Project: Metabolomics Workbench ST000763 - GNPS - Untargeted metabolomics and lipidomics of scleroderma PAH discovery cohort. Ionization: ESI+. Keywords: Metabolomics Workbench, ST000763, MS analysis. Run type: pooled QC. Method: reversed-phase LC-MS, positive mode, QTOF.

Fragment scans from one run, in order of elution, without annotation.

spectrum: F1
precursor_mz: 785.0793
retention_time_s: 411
peaks:
  86.096: 1.86
  124.999: 3.95
  184.073: 100.00
  185.077: 7.38
  577.517: 1.75
  625.523: 1.83
  725.516: 1.97
  760.590: 2.52
  761.587: 3.53
  782.548: 3.06
  782.579: 3.83
  783.573: 5.84
  785.073: 4.31

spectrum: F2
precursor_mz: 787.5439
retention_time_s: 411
peaks:
  86.098: 4.19
  125.000: 9.24
  184.073: 100.00
  184.856: 2.96
  184.961: 5.18
  185.075: 32.40
  524.372: 3.09
  525.375: 4.61
  604.538: 2.46
  785.090: 19.02

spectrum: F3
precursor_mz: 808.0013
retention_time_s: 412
peaks:
  146.980: 1.42
  184.073: 50.44
  185.076: 6.36
  186.076: 1.61
  502.320: 1.57
  503.325: 1.21
  603.536: 4.28
  625.512: 10.95
  749.508: 17.10
  786.599: 66.75
  787.603: 100.00
  788.609: 44.17
  806.088: 1.20

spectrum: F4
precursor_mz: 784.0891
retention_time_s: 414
peaks:
  125.000: 3.04
  184.073: 100.00
  185.077: 6.38
  758.568: 1.79
  760.585: 2.22
  780.562: 1.77
  781.533: 1.82

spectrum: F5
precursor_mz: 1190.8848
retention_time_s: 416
peaks:
  184.074: 6.89
  259.169: 1.72
  625.512: 2.91
  626.509: 1.15
  749.515: 5.98
  750.514: 2.90
  786.599: 72.22
  787.604: 37.57
  788.609: 2.04
  789.617: 1.31
  808.581: 82.42
  809.586: 44.70
  810.590: 3.91
  811.616: 1.03
  1061.627: 1.06
  1117.698: 1.48
  1173.791: 2.03
  1190.881: 100.00

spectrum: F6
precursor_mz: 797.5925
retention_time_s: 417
peaks:
  184.074: 100.00
  185.076: 10.20
  625.518: 4.41
  656.562: 6.90
  749.511: 6.27
  786.601: 47.35
  787.606: 2.32
  795.084: 2.40

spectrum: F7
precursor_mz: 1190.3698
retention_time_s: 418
peaks:
  184.073: 5.20
  625.522: 1.49
  749.517: 3.42
  760.569: 1.64
  782.549: 2.26
  782.588: 1.48
  786.602: 75.20
  787.601: 9.03
  788.613: 1.86
  806.541: 1.23
  808.580: 95.75
  809.583: 5.19
  810.605: 3.31
  811.619: 1.53
  812.608: 1.29
  832.581: 1.50
  836.612: 2.22
  1190.378: 100.00

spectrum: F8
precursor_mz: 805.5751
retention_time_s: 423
peaks:
  184.073: 7.76
  385.278: 1.45
  502.331: 1.87
  506.370: 1.96
  603.525: 1.35
  620.565: 1.41
  622.499: 2.71
  718.583: 1.75
  745.511: 1.33
  746.496: 6.46
  746.544: 3.54
  746.596: 1.76
  747.607: 25.78
  775.605: 2.25
  786.610: 1.27
  796.589: 1.47
  797.592: 2.38
  805.573: 100.00

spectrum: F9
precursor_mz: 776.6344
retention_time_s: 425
peaks:
  184.074: 13.94
  185.077: 3.56
  186.078: 1.45
  294.317: 3.36
  307.301: 4.06
  354.280: 1.18
  385.275: 100.00
  387.290: 1.97
  392.294: 52.75
  466.332: 1.78
  508.282: 7.47
  635.541: 31.53
  758.551: 4.55
  774.090: 1.94

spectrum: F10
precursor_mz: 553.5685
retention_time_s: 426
peaks:
  252.268: 4.46
  253.273: 4.71
  264.270: 45.56
  265.273: 47.97
  270.280: 1.08
  271.282: 1.10
  282.280: 6.67
  283.284: 7.35
  505.519: 4.27
  517.518: 14.83
  535.529: 100.00

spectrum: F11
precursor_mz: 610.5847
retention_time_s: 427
peaks:
  59.063: 13.43
  264.267: 2.90
  311.258: 2.57
  312.261: 3.09
  313.264: 2.83
  338.269: 2.24
  338.284: 1.34
  339.272: 1.19
  355.059: 0.92
  369.352: 4.27
  534.517: 1.12
  573.495: 2.33
  574.483: 1.17
  574.547: 1.17
  575.493: 23.97
  592.555: 1.18
  593.509: 3.56
  610.588: 100.00

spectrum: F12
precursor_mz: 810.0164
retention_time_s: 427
peaks:
  125.002: 3.70
  184.074: 100.00
  185.083: 5.59
  604.546: 4.29
  626.524: 16.58
  626.575: 3.93
  748.557: 5.25
  750.521: 18.69
  751.520: 8.60
  759.632: 4.80
  781.600: 3.90
  782.632: 7.80
  783.632: 5.86
  785.642: 13.19
  785.669: 4.89
  806.616: 3.96
  807.614: 8.70
  807.642: 16.91

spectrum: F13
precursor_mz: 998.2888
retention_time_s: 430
peaks:
  221.081: 1.15
  223.065: 1.15
  267.002: 2.09
  281.053: 5.25
  297.083: 1.08
  341.018: 5.64
  355.070: 16.13
  371.102: 18.54
  415.036: 0.85
  429.090: 13.73
  445.120: 12.16
  503.105: 6.60
  519.141: 2.74
  725.155: 0.82
  947.218: 0.82
  963.252: 11.73
  981.586: 1.21
  998.291: 100.00

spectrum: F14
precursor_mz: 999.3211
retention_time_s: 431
peaks:
  267.000: 10.86
  281.049: 33.76
  282.053: 15.94
  297.083: 9.57
  341.018: 27.37
  342.017: 12.81
  355.070: 100.00
  356.071: 56.42
  371.101: 87.59
  372.103: 62.44
  429.089: 68.73
  430.087: 50.37
  445.121: 47.75
  446.122: 48.59
  503.106: 29.33
  504.109: 31.95
  520.141: 10.96
  964.258: 96.80

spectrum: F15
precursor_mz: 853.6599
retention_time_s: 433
peaks:
  102.129: 1.87
  184.074: 13.77
  361.275: 5.47
  362.279: 3.19
  392.298: 2.92
  393.298: 2.39
  611.539: 2.06
  752.560: 18.48
  753.563: 3.33
  754.569: 19.34
  766.621: 2.44
  770.598: 4.95
  790.509: 4.23
  791.503: 3.19
  793.510: 5.08
  794.607: 4.52
  795.611: 57.96
  853.667: 100.00

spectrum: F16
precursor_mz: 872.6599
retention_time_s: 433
peaks:
  184.073: 13.57
  185.075: 0.53
  219.176: 0.93
  403.247: 0.73
  421.263: 0.83
  439.268: 3.00
  557.385: 0.75
  771.607: 1.04
  785.541: 0.91
  785.596: 0.60
  785.653: 7.16
  789.620: 0.70
  812.477: 0.62
  813.622: 2.40
  814.624: 16.44
  855.612: 0.51
  872.653: 100.00

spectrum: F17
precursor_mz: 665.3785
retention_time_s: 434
peaks:
  159.082: 10.96
  177.092: 4.92
  215.144: 16.83
  241.064: 6.70
  259.072: 7.90
  271.207: 9.02
  279.117: 10.13
  297.126: 7.71
  305.030: 5.54
  315.134: 6.59
  335.176: 7.10
  361.098: 7.28
  511.202: 16.80
  549.246: 5.46
  567.259: 77.20
  605.316: 23.83
  623.325: 100.00
  665.375: 22.27

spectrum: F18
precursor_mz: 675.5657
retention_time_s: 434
peaks:
  59.064: 13.38
  125.000: 0.66
  184.074: 11.18
  675.559: 100.00

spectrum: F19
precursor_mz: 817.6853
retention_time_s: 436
peaks:
  184.074: 73.80
  185.077: 6.73
  465.348: 4.94
  610.598: 6.70
  634.618: 8.32
  655.611: 4.84
  730.567: 4.03
  758.505: 7.21
  758.532: 5.68
  758.600: 25.26
  759.573: 35.38
  759.637: 100.00
  761.591: 18.87
  788.092: 7.89
  799.654: 5.84
  800.556: 4.76
  800.658: 6.32
  815.025: 4.91

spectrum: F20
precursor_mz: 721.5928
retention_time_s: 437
peaks:
  579.537: 11.10
  580.539: 100.00

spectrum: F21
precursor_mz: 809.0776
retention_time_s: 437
peaks:
  146.982: 4.00
  184.075: 45.31
  504.346: 4.75
  580.542: 7.94
  603.537: 5.61
  624.573: 7.82
  625.574: 84.36
  627.526: 7.62
  667.586: 5.24
  721.579: 3.86
  748.559: 17.00
  748.589: 4.16
  749.565: 100.00
  784.591: 6.39
  788.577: 4.51
  788.624: 22.32
  789.602: 6.18
  796.607: 10.98

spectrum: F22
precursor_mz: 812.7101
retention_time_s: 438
peaks:
  86.098: 1.96
  125.001: 5.26
  184.074: 100.00
  185.077: 37.65
  753.535: 1.82
  794.665: 16.57
  810.071: 9.39

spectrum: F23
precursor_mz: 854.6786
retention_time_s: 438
peaks:
  184.073: 10.27
  219.175: 1.61
  755.579: 1.14
  794.626: 1.82
  796.622: 100.00
  854.675: 19.78

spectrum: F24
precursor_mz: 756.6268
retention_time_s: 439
peaks:
  184.073: 6.43
  236.236: 12.02
  254.250: 1.19
  264.268: 13.77
  282.279: 1.14
  337.276: 1.43
  338.278: 1.85
  339.284: 1.00
  546.559: 1.71
  558.562: 11.23
  560.572: 2.87
  576.573: 38.79
  594.582: 5.44
  613.557: 3.42
  614.559: 6.14
  615.564: 44.35
  738.625: 100.00
  754.195: 1.17

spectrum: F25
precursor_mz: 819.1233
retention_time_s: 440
peaks:
  184.074: 2.10
  504.350: 2.08
  506.360: 2.46
  605.552: 2.37
  610.586: 0.72
  635.549: 1.16
  676.980: 1.92
  677.542: 0.75
  758.510: 0.69
  759.530: 3.56
  760.567: 4.83
  761.585: 1.69
  788.613: 0.66
  789.589: 1.79
  790.539: 1.14
  810.594: 0.63
  816.492: 0.67
  819.118: 100.00

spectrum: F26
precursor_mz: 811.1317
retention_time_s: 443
peaks:
  124.999: 2.29
  146.982: 3.80
  184.074: 100.00
  605.550: 7.74
  606.556: 1.68
  627.531: 22.85
  628.536: 6.20
  650.583: 3.67
  751.525: 29.18
  752.522: 9.99
  774.575: 7.43
  788.618: 35.13
  789.623: 3.47
  793.663: 3.88

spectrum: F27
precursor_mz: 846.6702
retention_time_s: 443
peaks:
  184.074: 10.99
  788.615: 100.00

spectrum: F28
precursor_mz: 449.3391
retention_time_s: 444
peaks:
  59.063: 43.51
  162.950: 1.09
  184.077: 2.33
  236.104: 1.98
  250.246: 2.04
  264.272: 2.79
  350.239: 1.61
  350.338: 2.41
  350.354: 2.41
  363.218: 3.27
  366.222: 2.87
  407.190: 3.46
  410.303: 6.08
  419.311: 65.62
  419.786: 3.52
  419.822: 2.64
  449.340: 100.00

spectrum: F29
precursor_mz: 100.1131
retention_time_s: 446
peaks:
  53.004: 1.13
  53.041: 3.34
  55.058: 100.00
  83.088: 78.96
  100.115: 84.47

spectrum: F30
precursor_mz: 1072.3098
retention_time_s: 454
peaks:
  221.085: 1.94
  223.064: 1.61
  266.998: 2.55
  281.051: 8.22
  297.082: 2.31
  341.018: 7.27
  355.071: 26.88
  371.102: 29.91
  415.035: 2.04
  429.089: 20.64
  445.121: 22.89
  503.108: 11.59
  519.139: 4.86
  577.126: 3.33
  815.214: 1.61
  1021.237: 1.95
  1037.271: 24.11
  1072.306: 100.00

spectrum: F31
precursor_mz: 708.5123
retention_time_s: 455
peaks:
  383.147: 0.65
  439.204: 3.53
  495.266: 11.44
  551.326: 20.41
  607.392: 27.47
  663.454: 61.52
  667.238: 2.72
  708.512: 100.00

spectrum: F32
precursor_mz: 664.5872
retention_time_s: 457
peaks:
  281.297: 1.47
  282.279: 2.19
  299.307: 1.46
  309.324: 1.38
  310.310: 1.96
  327.337: 1.62
  440.205: 0.54
  495.268: 1.58
  496.271: 3.60
  552.339: 3.31
  565.568: 23.95
  608.394: 5.88
  629.538: 2.08
  646.619: 2.78
  664.588: 100.00

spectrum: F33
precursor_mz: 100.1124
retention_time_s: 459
peaks:
  53.044: 4.68
  55.058: 100.00
  58.068: 1.78
  83.088: 84.23
  100.115: 85.01

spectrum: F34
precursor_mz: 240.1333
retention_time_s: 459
peaks:
  78.043: 1.42
  84.082: 4.17
  85.041: 30.30
  110.023: 1.68
  127.087: 65.92
  149.021: 1.30
  156.079: 2.34
  164.080: 1.37
  166.082: 2.75
  171.085: 2.80
  195.117: 1.49
  195.128: 3.36
  198.086: 2.63
  198.094: 11.01
  198.125: 11.07
  198.138: 1.50
  223.108: 5.58
  240.135: 100.00

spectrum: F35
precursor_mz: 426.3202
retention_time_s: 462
peaks:
  86.096: 0.50
  100.109: 0.65
  118.922: 1.42
  162.947: 14.38
  184.081: 1.40
  222.020: 4.42
  252.274: 0.52
  264.266: 11.05
  374.375: 1.68
  396.788: 1.30
  404.321: 1.53
  408.318: 0.88
  417.315: 13.76
  426.319: 100.00

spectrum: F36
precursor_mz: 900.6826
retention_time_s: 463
peaks:
  184.072: 16.63
  185.075: 0.93
  602.355: 1.80
  781.534: 1.52
  813.683: 77.49
  840.595: 1.58
  842.647: 2.96
  897.790: 1.12
  900.681: 100.00

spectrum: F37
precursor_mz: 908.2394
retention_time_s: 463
peaks:
  207.034: 1.72
  223.068: 0.85
  267.000: 2.67
  281.049: 5.47
  297.086: 1.99
  341.017: 5.60
  355.070: 14.37
  371.102: 17.04
  415.039: 0.84
  429.088: 8.98
  445.119: 11.75
  503.091: 0.74
  503.113: 1.46
  519.143: 2.25
  521.122: 0.91
  849.655: 1.99
  850.681: 2.24
  908.236: 100.00

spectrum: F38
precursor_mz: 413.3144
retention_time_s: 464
peaks:
  81.074: 0.83
  86.097: 2.98
  101.118: 0.62
  118.918: 0.67
  162.947: 16.71
  184.071: 2.91
  222.018: 3.65
  264.267: 6.93
  281.191: 2.05
  301.140: 7.17
  308.198: 1.07
  348.363: 1.71
  378.216: 2.38
  404.309: 24.88
  413.313: 100.00

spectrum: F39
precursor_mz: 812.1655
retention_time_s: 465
peaks:
  184.074: 75.62
  185.077: 4.68
  626.587: 9.16
  627.588: 7.34
  628.591: 7.44
  652.599: 10.80
  653.603: 5.76
  750.575: 13.30
  751.587: 10.22
  752.580: 9.67
  776.590: 19.06
  777.599: 12.15
  787.672: 62.01
  788.673: 62.37
  809.650: 100.00
  810.599: 6.22
  810.651: 89.03
  812.163: 68.29

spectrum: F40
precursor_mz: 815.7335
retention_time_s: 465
peaks:
  125.000: 3.10
  184.073: 100.00
  185.076: 43.59
  186.078: 16.98
  797.682: 12.36
  813.084: 4.92

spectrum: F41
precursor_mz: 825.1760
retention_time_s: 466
peaks:
  125.003: 2.40
  184.073: 68.04
  185.076: 3.74
  652.598: 15.20
  653.606: 10.89
  766.559: 6.51
  776.589: 24.24
  777.596: 23.50
  795.630: 2.79
  809.651: 5.53
  810.644: 2.85
  813.685: 100.00
  814.687: 95.14
  815.706: 2.73
  819.633: 2.89
  819.663: 8.36
  820.148: 5.43
  825.171: 68.43

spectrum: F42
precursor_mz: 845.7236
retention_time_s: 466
peaks:
  184.073: 15.98
  769.659: 1.00
  787.591: 2.10
  787.669: 100.00
  845.722: 19.89

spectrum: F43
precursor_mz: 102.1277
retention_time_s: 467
peaks:
  53.007: 0.55
  57.070: 0.59
  57.077: 0.90
  58.069: 15.11
  59.900: 0.56
  60.048: 53.66
  60.085: 15.88
  61.068: 0.79
  72.083: 2.66
  73.092: 0.61
  74.099: 11.71
  84.084: 1.01
  102.130: 100.00

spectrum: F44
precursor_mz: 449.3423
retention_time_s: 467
peaks:
  59.063: 61.77
  84.081: 1.58
  162.944: 3.30
  350.333: 4.83
  350.357: 8.06
  410.320: 12.21
  419.306: 8.81
  419.333: 12.34
  419.815: 3.53
  449.339: 100.00

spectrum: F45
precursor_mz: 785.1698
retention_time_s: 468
peaks:
  184.074: 14.95
  252.269: 3.67
  264.269: 42.87
  265.275: 5.65
  282.281: 6.30
  340.358: 2.33
  444.339: 1.54
  586.591: 12.55
  587.597: 6.81
  588.602: 2.60
  604.604: 59.03
  605.603: 25.59
  622.612: 7.06
  623.619: 5.27
  760.595: 1.48
  766.655: 100.00
  767.659: 67.68
  782.545: 2.10

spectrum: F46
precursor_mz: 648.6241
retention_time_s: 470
peaks:
  252.264: 4.74
  264.269: 28.00
  282.287: 2.51
  284.269: 2.01
  612.605: 12.24
  612.619: 3.32
  612.633: 2.95
  613.515: 2.96
  630.617: 100.00
  648.623: 65.19

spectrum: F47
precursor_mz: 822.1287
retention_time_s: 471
peaks:
  184.072: 83.08
  638.591: 100.00
  640.606: 17.17
  749.496: 24.76
  749.526: 37.16
  750.576: 49.56
  760.644: 24.94
  762.579: 74.93
  762.615: 18.73
  763.577: 56.24
  763.623: 37.49
  776.577: 25.21
  808.558: 25.72
  808.601: 32.14
  809.575: 19.30
  809.663: 79.03
  810.612: 70.83
  813.675: 45.15

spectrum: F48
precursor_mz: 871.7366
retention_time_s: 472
peaks:
  184.073: 14.84
  813.685: 100.00
  871.739: 19.53

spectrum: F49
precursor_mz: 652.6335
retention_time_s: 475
peaks:
  59.064: 10.66
  127.110: 5.13
  263.239: 3.86
  264.267: 4.24
  337.275: 13.51
  353.273: 4.24
  355.285: 57.28
  435.337: 4.35
  463.381: 49.72
  465.398: 7.40
  491.413: 41.83
  519.431: 3.17
  553.580: 12.84
  576.572: 5.72
  616.588: 3.20
  617.547: 6.41
  634.605: 35.41
  652.631: 100.00

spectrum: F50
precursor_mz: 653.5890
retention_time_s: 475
peaks:
  59.063: 84.12
  155.145: 17.31
  265.268: 16.98
  355.287: 77.81
  355.318: 23.58
  356.291: 72.48
  463.383: 57.88
  464.382: 78.05
  466.398: 27.00
  491.415: 29.93
  492.418: 100.00
  548.474: 13.02
  554.595: 19.64
  576.566: 30.03
  618.543: 20.00
  618.566: 27.64
  635.618: 55.03
  635.645: 33.27

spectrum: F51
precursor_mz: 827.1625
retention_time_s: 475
peaks:
  125.001: 2.47
  184.073: 100.00
  185.074: 3.10
  618.621: 1.46
  767.604: 2.04
  797.615: 5.12
  809.687: 2.43
  813.692: 4.14
  814.701: 2.52
  815.697: 3.92
  816.664: 4.76
  817.645: 4.38
  817.669: 1.12
  818.730: 1.12
  824.480: 1.13
  824.672: 1.69
  825.042: 4.22
  827.155: 99.76

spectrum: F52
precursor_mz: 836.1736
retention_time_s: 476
peaks:
  184.073: 1.91
  612.611: 1.82
  652.596: 89.55
  653.602: 12.90
  776.594: 100.00
  777.596: 26.45
  833.995: 2.36
  836.169: 19.85

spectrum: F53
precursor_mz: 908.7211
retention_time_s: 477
peaks:
  184.074: 8.03
  492.372: 1.77
  823.646: 1.28
  823.677: 1.93
  848.624: 1.50
  850.671: 100.00
  908.723: 20.92

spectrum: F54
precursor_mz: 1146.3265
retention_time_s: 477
peaks:
  221.084: 1.21
  266.999: 1.27
  281.052: 4.35
  297.082: 0.93
  341.018: 4.18
  355.071: 15.95
  371.102: 16.32
  415.037: 0.84
  429.089: 14.56
  445.121: 12.55
  503.108: 5.34
  519.138: 2.79
  577.129: 1.45
  651.142: 0.95
  889.231: 0.91
  1095.263: 1.25
  1111.290: 15.31
  1146.326: 100.00

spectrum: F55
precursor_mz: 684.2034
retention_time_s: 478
peaks:
  73.049: 0.69
  147.065: 1.54
  207.032: 2.84
  221.084: 5.85
  267.000: 1.94
  281.052: 3.63
  295.104: 1.42
  324.986: 0.64
  341.019: 18.51
  355.070: 12.63
  400.986: 2.10
  415.036: 0.66
  429.089: 29.74
  445.121: 0.70
  475.010: 0.82
  489.055: 1.31
  651.146: 0.53
  684.203: 100.00

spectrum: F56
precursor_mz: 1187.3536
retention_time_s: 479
peaks:
  59.063: 3.77
  784.578: 3.41
  823.657: 4.37
  847.103: 5.32
  876.645: 2.71
  1187.360: 100.00

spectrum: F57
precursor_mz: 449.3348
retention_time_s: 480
peaks:
  59.064: 59.08
  100.112: 0.83
  127.083: 2.48
  154.097: 2.05
  265.158: 1.79
  350.348: 14.95
  419.307: 30.62
  419.808: 12.73
  420.321: 13.39
  420.341: 4.35
  428.326: 6.84
  428.813: 9.70
  449.339: 100.00

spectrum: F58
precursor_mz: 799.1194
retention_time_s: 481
peaks:
  184.074: 18.49
  185.079: 2.40
  264.268: 38.16
  266.283: 1.80
  354.383: 2.07
  600.618: 13.53
  602.618: 6.76
  618.621: 45.07
  619.616: 10.06
  774.622: 1.84
  780.614: 3.69
  780.671: 100.00
  781.665: 8.44
  781.698: 9.50
  788.614: 1.85
  788.679: 2.47
  789.631: 2.47
  789.689: 1.86

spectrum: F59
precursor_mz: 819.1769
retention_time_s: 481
peaks:
  184.073: 35.91
  640.595: 7.00
  641.605: 6.52
  652.595: 5.40
  653.598: 9.31
  760.593: 5.83
  761.598: 5.53
  764.600: 11.74
  765.594: 15.31
  776.584: 10.77
  777.584: 11.39
  777.624: 6.21
  801.684: 40.97
  802.692: 30.13
  813.685: 39.23
  814.684: 36.67
  815.706: 4.45
  819.167: 100.00

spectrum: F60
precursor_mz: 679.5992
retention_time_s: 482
peaks:
  59.063: 18.96
  262.254: 1.29
  380.293: 1.81
  381.305: 1.95
  382.291: 0.95
  383.318: 2.69
  384.326: 1.04
  490.379: 1.18
  490.404: 1.34
  562.570: 1.05
  580.595: 2.77
  581.543: 3.84
  602.533: 2.06
  602.550: 1.07
  602.586: 2.17
  603.575: 1.30
  603.598: 1.52
  679.595: 100.00
